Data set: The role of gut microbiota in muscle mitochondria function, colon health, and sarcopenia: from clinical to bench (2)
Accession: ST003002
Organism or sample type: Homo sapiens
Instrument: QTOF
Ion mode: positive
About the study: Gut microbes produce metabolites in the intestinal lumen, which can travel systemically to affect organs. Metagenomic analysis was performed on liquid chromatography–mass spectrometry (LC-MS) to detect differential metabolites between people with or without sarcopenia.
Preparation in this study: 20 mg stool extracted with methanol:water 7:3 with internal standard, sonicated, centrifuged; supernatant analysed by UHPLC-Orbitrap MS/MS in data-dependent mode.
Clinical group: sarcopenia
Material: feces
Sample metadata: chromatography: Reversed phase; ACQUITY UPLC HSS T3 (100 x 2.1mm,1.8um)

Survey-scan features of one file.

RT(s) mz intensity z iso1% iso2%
79 99.0 3.6e4 - - -
79 156.1 2.6e3 - - -
79 244.2 4.5e3 1 11 -
80 195.1 1.1e4 - - -
80 94.1 4.6e3 - - -
82 194.1 2.2e5 1 7 -
83 94.1 5.9e3 1 9 -
83 213.1 3.7e3 - - -
85 186.1 2.7e3 - - -
86 186.1 3.2e3 1 22 -
87 137.0 3.0e4 - - -
88 213.1 1.4e4 1 8 -
88 140.1 5.0e3 - - -
89 79.0 4.9e4 - - -
89 434.2 4.3e4 1 13 5
89 152.1 2.9e3 1 12 -
90 155.1 9.1e3 - - -
90 283.1 2.4e3 - - -
90 152.1 4.4e3 - - -
92 137.0 3.9e3 - - -
93 922.0 1.8e5 - - -
94 216.1 3.2e3 - - -
94 99.0 4.8e4 - - -
94 214.1 3.7e3 - - -
96 216.1 7.9e3 1 10 -
96 223.1 3.5e3 - - -
97 314.2 4.3e3 1 13 16
97 101.9 2.3e3 - - -
97 922.0 1.8e5 - - -
97 319.1 9.0e3 - - -
98 202.1 4.2e3 - - -
99 99.0 5.1e4 - - -
99 174.0 1.2e4 1 6 6
99 114.9 8.6e3 1 5 -
99 199.1 6.6e3 1 6 -
99 140.0 6.1e3 - - -
100 142.1 8.2e3 - - -
101 321.2 7.7e3 1 10 6
101 130.1 7.2e3 - - -
101 72.9 3.7e3 - - -
